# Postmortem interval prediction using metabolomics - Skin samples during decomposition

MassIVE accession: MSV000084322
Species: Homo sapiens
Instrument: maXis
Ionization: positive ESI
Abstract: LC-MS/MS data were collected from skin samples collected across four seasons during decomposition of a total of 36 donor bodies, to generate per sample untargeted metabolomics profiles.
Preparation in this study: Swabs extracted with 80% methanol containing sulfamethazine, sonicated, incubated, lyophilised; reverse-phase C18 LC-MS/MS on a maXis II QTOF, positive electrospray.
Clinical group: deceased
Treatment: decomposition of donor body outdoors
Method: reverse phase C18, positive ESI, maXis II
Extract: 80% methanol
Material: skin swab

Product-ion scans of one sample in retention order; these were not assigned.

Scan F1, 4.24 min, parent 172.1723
strong (>30%): 172.1762
medium (5-30%): 112.0496 102.0910

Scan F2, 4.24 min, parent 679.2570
strong (>30%): 366.1461 365.1343 337.1009
medium (5-30%): 449.1407 369.0953 367.1976 367.1577 365.0240 338.1107 321.1322

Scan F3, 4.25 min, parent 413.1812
strong (>30%): 307.1177 203.0972 149.0631 115.0443
medium (5-30%): 195.0671 193.0926 191.1110 185.1450 159.0529 113.0279

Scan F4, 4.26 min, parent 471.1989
strong (>30%): 261.1096
medium (5-30%): 469.2106 263.1193 262.1160 259.0946 233.0752 232.9979
weak (<5%): 219.0979 181.1275 147.0765

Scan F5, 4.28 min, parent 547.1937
strong (>30%): 337.1059
medium (5-30%): 471.1656 338.0922 261.1064 233.0815
weak (<5%): 417.2254 289.1643 283.0691 259.1044 159.1666

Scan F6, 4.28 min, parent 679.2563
strong (>30%): 365.1385 337.1058
medium (5-30%): 471.2018 471.1688 367.1466 366.1436 337.0328 167.1098 123.0786
weak (<5%): 261.1498

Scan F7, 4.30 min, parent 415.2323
strong (>30%): 415.2273 261.1015 189.1071
medium (5-30%): 363.2151 309.9922 262.1287 257.1334 207.1032 175.1142 111.0787

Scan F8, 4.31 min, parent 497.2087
strong (>30%): 261.1097
medium (5-30%): 495.2976 358.1094 337.1103 285.0522 262.1151 261.0656 259.0948 235.1493 209.1214

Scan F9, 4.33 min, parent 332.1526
strong (>30%): 149.0595
medium (5-30%): 314.2536 255.1115 241.0895 220.1095 169.0524 163.0766 150.0625 150.0423 105.0369

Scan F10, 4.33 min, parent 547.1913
strong (>30%): 337.1052
medium (5-30%): 338.1074 233.0794
weak (<5%): 335.1232 333.1620 307.1893 261.1064 234.0865 233.0447 218.1863

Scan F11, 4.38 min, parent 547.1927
strong (>30%): 337.1029
medium (5-30%): 339.1121 339.0728 338.1078 261.1086 233.0790
weak (<5%): 335.1862 311.0829 279.1461 276.8325

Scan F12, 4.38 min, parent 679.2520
strong (>30%): 366.1450 365.1379 337.1036
medium (5-30%): 463.2648 338.1079
weak (<5%): 677.3711 465.1685 367.2076 367.1471 349.2062

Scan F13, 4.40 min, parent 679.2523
strong (>30%): 365.1362 337.1038
medium (5-30%): 366.1308 353.2243 351.2152 351.1678 338.1054
weak (<5%): 367.1742 352.2059 348.1969

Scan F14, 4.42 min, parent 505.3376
strong (>30%): 505.3341
medium (5-30%): 503.3062 503.2681 503.2324 351.1858 308.1162 267.1171 261.1029 191.0693 163.0790

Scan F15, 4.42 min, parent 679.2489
strong (>30%): 365.1330 337.1056
medium (5-30%): 369.1889 367.1384 366.1294 353.2356 351.2172 338.1038 337.0404
weak (<5%): 676.3785

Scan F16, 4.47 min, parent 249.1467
strong (>30%): 231.0989 199.0681 193.0281 187.0813 160.9969 125.0902 107.0805
medium (5-30%): 150.1005

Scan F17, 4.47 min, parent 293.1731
strong (>30%): 290.1550 277.1638 235.1361 183.1438 183.1048 177.1240 177.0857 163.0711 153.0873 147.1165

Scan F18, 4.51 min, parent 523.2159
strong (>30%): 523.2086
medium (5-30%): 521.3037 521.2545 503.3085 463.1926 333.2044 261.1519 261.1191 202.0987 177.1106

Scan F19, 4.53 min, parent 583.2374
strong (>30%): 583.2322
medium (5-30%): 581.3746 523.2381 523.1962 463.1894 404.1556 403.1734 267.1655 231.1006 201.1304

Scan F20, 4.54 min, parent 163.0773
strong (>30%): 163.0768
medium (5-30%): 105.0675 105.0351 105.0092

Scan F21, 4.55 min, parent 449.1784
strong (>30%): 449.1773
medium (5-30%): 447.2775 447.2334 333.0959 289.1301 276.1733 261.1028 233.0743 233.0139 229.0695

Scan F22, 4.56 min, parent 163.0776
strong (>30%): 163.0759 105.0340
medium (5-30%): 106.0378 105.0198 87.0497 78.0566
weak (<5%): 155.9919

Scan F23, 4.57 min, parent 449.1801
strong (>30%): 449.1771
medium (5-30%): 447.2661 447.2099 429.2473 429.2171 245.1307 241.1484 241.0752 233.1193 227.0830

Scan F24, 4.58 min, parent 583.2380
strong (>30%): 583.2364 523.2116 337.1109 268.1726 267.1519
medium (5-30%): 581.3418 581.3112 339.0915 194.0556 183.1279

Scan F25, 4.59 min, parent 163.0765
strong (>30%): 163.0798 105.0345
medium (5-30%): 125.1149 93.0551

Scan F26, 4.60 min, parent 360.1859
strong (>30%): 163.0721 105.0342
medium (5-30%): 358.2668 358.1810 306.2231 214.0866 193.0569 187.1009 169.0831 164.0793

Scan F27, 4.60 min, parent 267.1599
strong (>30%): 265.1710 265.1290 251.1960 251.1601 233.2021 147.1158 99.0506 95.0934 95.0786 87.0439

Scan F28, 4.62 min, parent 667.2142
strong (>30%): 353.1001 337.1047
medium (5-30%): 355.1088 354.1012 353.0334 338.1080
weak (<5%): 352.9815 339.1109 335.2273 335.1908

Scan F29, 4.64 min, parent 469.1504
strong (>30%): 261.1103
medium (5-30%): 469.1460 467.2670 435.2780 262.1066 257.0678 234.0812 233.0809 195.0659 149.0454

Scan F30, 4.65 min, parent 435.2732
strong (>30%): 433.2741 433.2455 433.1896 399.2335 319.1898 297.1908 203.0610 149.0652 138.1371 119.0912

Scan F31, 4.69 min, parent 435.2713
strong (>30%): 435.2742
medium (5-30%): 433.2711 433.2372 402.1378 251.1587 231.1338 189.0930 174.1014 139.1139 91.0505

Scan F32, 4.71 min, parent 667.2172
strong (>30%): 353.0991 337.1057
medium (5-30%): 489.2121 354.0962 338.1024 335.2122
weak (<5%): 609.2288 339.1228 339.0968 338.2078

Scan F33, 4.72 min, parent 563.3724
strong (>30%): 563.3748 353.1001
medium (5-30%): 561.3181 383.2121 369.2003 355.1157 337.1124 233.0746
weak (<5%): 351.1653 227.1160

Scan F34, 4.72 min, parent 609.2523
strong (>30%): 609.2541
medium (5-30%): 607.3222 549.2158 489.2065 387.1711 337.0958 309.1473 227.1241 169.0997 143.0969

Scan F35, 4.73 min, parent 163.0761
strong (>30%): 163.0775 105.0356
medium (5-30%): 106.0397

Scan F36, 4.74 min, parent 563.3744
strong (>30%): 563.3708
medium (5-30%): 561.3473 431.2564 377.1877 353.1030 337.1023 333.1236 261.1129 251.1700 183.1032

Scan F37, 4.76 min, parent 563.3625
strong (>30%): 563.3651 561.3171 269.1307
medium (5-30%): 561.3737 415.2253 323.1653 291.2043 261.1234 163.0758 95.0455

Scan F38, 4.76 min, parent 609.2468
strong (>30%): 609.2463 365.1217 337.0984
medium (5-30%): 607.3517 549.2385 366.1421 365.0562 293.1704 267.1646 267.1186

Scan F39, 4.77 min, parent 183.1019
strong (>30%): 177.9806 165.0962 159.9592 155.0716 113.9558 113.0626 95.0828 81.0597

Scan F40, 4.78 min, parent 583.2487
strong (>30%): 337.1052
medium (5-30%): 583.2523 581.3684 338.1026 269.1412 267.1557
weak (<5%): 366.1573 337.0483 328.2104 249.1686

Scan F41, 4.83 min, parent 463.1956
strong (>30%): 463.1894
medium (5-30%): 461.2594 443.2260 427.2757 360.8173 347.1200 347.0928 243.0893 233.1512 233.0862

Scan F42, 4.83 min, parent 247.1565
strong (>30%): 173.0821 145.0836 89.0244
medium (5-30%): 191.0915 157.1136 145.0337 135.0321 135.0041 125.0806 89.0083

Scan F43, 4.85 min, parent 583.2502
strong (>30%): 337.1038
medium (5-30%): 338.1069 337.2391 337.0172 336.2248 335.2198 335.1908 269.1338 267.1589
weak (<5%): 338.0629

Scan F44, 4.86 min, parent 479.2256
strong (>30%): 233.0773
medium (5-30%): 477.3072 445.2863 337.2030 269.1289 261.1059 251.1000 234.0703 167.0145 149.0887

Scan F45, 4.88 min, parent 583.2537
strong (>30%): 337.1041 267.1550
medium (5-30%): 581.2325 376.2159 338.1058 337.2334 336.2241 275.1229 239.1697 233.0768

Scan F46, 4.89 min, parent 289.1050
strong (>30%): 289.1032
medium (5-30%): 259.1147 255.1980 253.1933 221.1069 219.1468 175.0779 165.0477 158.9867 133.1057

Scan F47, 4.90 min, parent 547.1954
strong (>30%): 337.1057
medium (5-30%): 545.3582 511.3330 338.1084 337.0439 330.0938 233.0796
weak (<5%): 545.3054 234.0712 138.1021

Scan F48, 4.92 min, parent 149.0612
strong (>30%): 149.0607
medium (5-30%): 105.0350
weak (<5%): 101.0661

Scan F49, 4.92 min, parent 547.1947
strong (>30%): 337.1027 233.0826
medium (5-30%): 545.2914 339.1166 338.1120 338.0647 335.0747 261.1112
weak (<5%): 355.2378 319.1910

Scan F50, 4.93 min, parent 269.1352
strong (>30%): 251.2027 226.1877 170.1089 169.0402 157.1049 151.1054 149.0580 121.1093 101.0557 81.0533

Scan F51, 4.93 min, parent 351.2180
strong (>30%): 349.2222 349.1873 207.0248 201.1665 197.0015 95.0854
medium (5-30%): 311.1165 291.1878 253.1599 223.8827

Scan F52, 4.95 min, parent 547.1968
strong (>30%): 337.1057
medium (5-30%): 545.3489 545.2224 338.1080 337.1982 336.0848 335.0860 234.0818 233.0811
weak (<5%): 338.0605

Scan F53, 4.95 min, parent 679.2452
strong (>30%): 365.1355 337.1043
medium (5-30%): 366.1366 338.1062 337.0542 335.0968
weak (<5%): 677.4108 499.2964 367.1356 339.2191

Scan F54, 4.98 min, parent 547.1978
strong (>30%): 337.1099
medium (5-30%): 338.1116 233.0780
weak (<5%): 545.3338 339.1194 338.0648 336.9778 157.0508 115.0917 97.1067

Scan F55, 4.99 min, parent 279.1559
strong (>30%): 279.1592
medium (5-30%): 277.1992 273.1314 262.2024 261.2322 206.0441 191.1512 123.0825 101.0609 95.0866

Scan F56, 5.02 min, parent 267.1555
strong (>30%): 267.1526
medium (5-30%): 251.1810 249.1479 231.1622 225.1898 211.1011 209.1170 165.0832 106.1021 97.0593

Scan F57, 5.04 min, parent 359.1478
strong (>30%): 359.1434 163.0729 147.0484
medium (5-30%): 339.1954 243.1028 221.1508 211.0988 155.1091 149.0587 105.0380

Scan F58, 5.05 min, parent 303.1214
strong (>30%): 303.1214
medium (5-30%): 301.1129 285.0698 267.2203 253.0605 251.2052 179.0017 149.0592 107.0697 89.0271

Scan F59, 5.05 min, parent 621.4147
strong (>30%): 621.4164 337.1020 307.0963
medium (5-30%): 619.3307 461.1260 377.2414 307.0262 293.2095 261.1149 216.0240

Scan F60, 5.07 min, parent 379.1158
strong (>30%): 377.2202 377.1702 363.2198 343.1769 315.2305 265.1360 237.1863 169.1284 168.0966 149.0642

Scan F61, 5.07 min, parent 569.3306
strong (>30%): 569.3298 567.3533 261.1128
medium (5-30%): 567.3174 567.2509 386.2843 337.0987 333.1761 241.0740 229.0726

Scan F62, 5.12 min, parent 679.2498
strong (>30%): 365.1394 337.1047
medium (5-30%): 366.1427 338.1101
weak (<5%): 677.2939 367.1364 365.1982 364.9720 363.2059 337.1887

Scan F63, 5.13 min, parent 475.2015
strong (>30%): 475.2082 163.0793 149.0610 149.0218
medium (5-30%): 261.0828 193.0842 177.1125 154.1238 117.0922 105.0375

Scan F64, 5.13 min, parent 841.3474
strong (>30%): 841.3452
medium (5-30%): 782.3281 781.3231 721.2968 601.2535 481.2259 399.1952 279.1828 221.1349 197.0930

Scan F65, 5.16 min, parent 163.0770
strong (>30%): 163.0771 105.0390
medium (5-30%): 106.0346 105.0247
weak (<5%): 115.0886

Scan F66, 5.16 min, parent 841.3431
strong (>30%): 841.3425
medium (5-30%): 781.3337 781.3103 721.3391 661.2907 661.2458 481.2035 280.1821 279.1847 195.1221

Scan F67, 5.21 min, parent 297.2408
strong (>30%): 280.2284 279.2349 279.1996 257.2341 153.0922 149.0976 85.0613
medium (5-30%): 282.1259 147.1199 123.0820

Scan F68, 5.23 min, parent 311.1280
strong (>30%): 311.1264 295.2230
medium (5-30%): 293.2017 284.1234 203.1246 189.1122 185.1166 179.1172 177.1220 147.1203

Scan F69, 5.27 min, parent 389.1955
strong (>30%): 389.1962
medium (5-30%): 369.2140 267.1670 207.0664 163.0709
weak (<5%): 387.2085 341.1207 263.2375 182.0564 135.0850

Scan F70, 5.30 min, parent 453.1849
strong (>30%): 453.1872
medium (5-30%): 451.3008 451.2272 305.0803 279.1707 266.1278 251.1188 170.0202 163.1151 99.0840

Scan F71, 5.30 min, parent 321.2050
strong (>30%): 321.2083
medium (5-30%): 319.1899 273.1121 257.1750 251.1960 199.1414 173.0651 143.0782 125.0967 98.9878

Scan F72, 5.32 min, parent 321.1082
strong (>30%): 321.1100
medium (5-30%): 247.1635 147.0229 139.0826
weak (<5%): 301.0995 276.2012 245.1396 215.0066 165.0629 127.1199

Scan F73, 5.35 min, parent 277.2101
strong (>30%): 275.1539 244.1103 217.0774 205.0390 197.0131 195.1055 183.0566 154.1332 153.0588 115.1078

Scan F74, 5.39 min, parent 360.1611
strong (>30%): 179.0719 163.0771
medium (5-30%): 271.0978 199.1280 195.0606 177.1723 164.0800 149.0478 121.0292 105.0333

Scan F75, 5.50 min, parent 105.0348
strong (>30%): 105.0360
medium (5-30%): 98.0172 95.0481

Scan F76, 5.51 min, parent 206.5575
strong (>30%): 197.0119 106.0397 105.0335
medium (5-30%): 198.0282 160.9897

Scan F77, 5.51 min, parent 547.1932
strong (>30%): 337.1046
medium (5-30%): 338.1158 233.0774
weak (<5%): 545.3690 545.3234 401.2080 339.1120 240.1471 233.0240 201.1518

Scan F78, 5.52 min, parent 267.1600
strong (>30%): 250.1570 249.1505 232.1857 231.1329 215.1289 195.1087 191.1852 187.0132 185.1348 169.0993

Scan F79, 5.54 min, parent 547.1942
strong (>30%): 337.1028
medium (5-30%): 545.3176 545.1774 338.1109 337.0174 233.0813
weak (<5%): 544.3294 339.1143 338.0323 163.0806

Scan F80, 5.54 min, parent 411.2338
strong (>30%): 411.2293
medium (5-30%): 394.2879 283.2779 278.1660 276.1278 243.2154 217.1541 95.0870
weak (<5%): 376.2702 228.1301

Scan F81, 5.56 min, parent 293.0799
strong (>30%): 293.0783
medium (5-30%): 277.2182 149.0617
weak (<5%): 291.1849 291.1606 275.1612 249.0371 209.1317 150.0592 149.0278

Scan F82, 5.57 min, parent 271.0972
strong (>30%): 149.0609
medium (5-30%): 267.0557 263.0156 221.1799 197.0102 161.9938 160.9842 150.0602 105.0331 97.0691

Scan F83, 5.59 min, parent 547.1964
strong (>30%): 337.1050
medium (5-30%): 545.3615 545.3163 339.1160 338.1103 337.2149 234.0872 233.0766 233.0347
weak (<5%): 339.2518

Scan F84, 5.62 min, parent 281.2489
strong (>30%): 265.2581 263.2013 245.2393 211.1462 194.1952 160.9919 141.0899 109.0968 95.0792 93.0699

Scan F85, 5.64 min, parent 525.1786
strong (>30%): 523.3409 522.3500 403.1823 402.1697 337.0969 320.1155 313.0921 307.1066 305.0932 191.1645

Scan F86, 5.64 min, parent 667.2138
strong (>30%): 337.1028
medium (5-30%): 665.4491 665.3189 355.1832 353.1468 351.2127 338.1131 338.0888 227.1364 167.0841

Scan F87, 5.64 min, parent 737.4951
strong (>30%): 737.4998
medium (5-30%): 735.3538 433.2194 423.2106 414.2761 353.1859 337.0993 331.1948 197.1346 133.1022

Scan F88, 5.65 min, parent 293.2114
strong (>30%): 277.2251 276.2113 275.1543 230.9883 177.1356 151.1071 147.1141 131.0885 95.0842 95.0535

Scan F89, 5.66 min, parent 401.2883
strong (>30%): 399.3074 384.2879 371.2261 368.2597 365.2324 344.1488 285.0136 239.1337 209.1331 206.1376

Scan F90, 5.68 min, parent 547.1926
strong (>30%): 337.1063
medium (5-30%): 545.3538 545.3086 545.1722 338.1064 233.0816
weak (<5%): 347.2259 337.0164 234.0813 233.1134

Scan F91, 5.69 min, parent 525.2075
strong (>30%): 525.2071
medium (5-30%): 511.3826 403.1735 337.0970 305.1011 269.0854 261.1104 235.1402 175.0862 149.0599

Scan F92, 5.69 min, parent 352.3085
strong (>30%): 335.2825 195.1239
medium (5-30%): 333.2076 295.1808 293.1339 291.2211 277.0941 275.2067 233.0627 230.2151

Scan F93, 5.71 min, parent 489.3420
strong (>30%): 489.3412
weak (<5%): 487.3291 487.2512 471.3457 470.2798 300.2269 233.0898 215.0170 179.1205 143.1119

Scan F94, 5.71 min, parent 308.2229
strong (>30%): 308.2266 292.2605 291.2580 291.2261 290.2053 263.1718 259.0612 164.1120
medium (5-30%): 195.1181 157.1044

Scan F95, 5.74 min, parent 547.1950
strong (>30%): 337.1063
medium (5-30%): 338.1090 233.0763
weak (<5%): 545.3493 545.2943 339.1286 337.2291 234.0826 177.1132 133.0863

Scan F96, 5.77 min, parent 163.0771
strong (>30%): 163.0779
medium (5-30%): 119.0489 105.0359 91.0547 84.9625
weak (<5%): 106.0289

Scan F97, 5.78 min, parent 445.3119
strong (>30%): 445.3126
medium (5-30%): 443.3302 443.2486 419.1822 411.3425 391.1916 283.1218 243.1587 234.0871 233.1203

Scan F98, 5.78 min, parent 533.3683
strong (>30%): 531.3689 531.2757 531.2410 530.4102 343.1579 323.2539 321.9284 270.1472 261.1043 252.1568

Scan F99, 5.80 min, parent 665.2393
strong (>30%): 351.1221 337.0994
medium (5-30%): 663.4269 663.3493 353.0817 352.1270 339.1943 338.1081 337.0201 178.1040

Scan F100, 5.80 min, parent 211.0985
strong (>30%): 149.0633 105.0349
medium (5-30%): 211.0983 205.0409 154.1250 150.0647 106.0360 105.0108
weak (<5%): 175.1493 149.1372
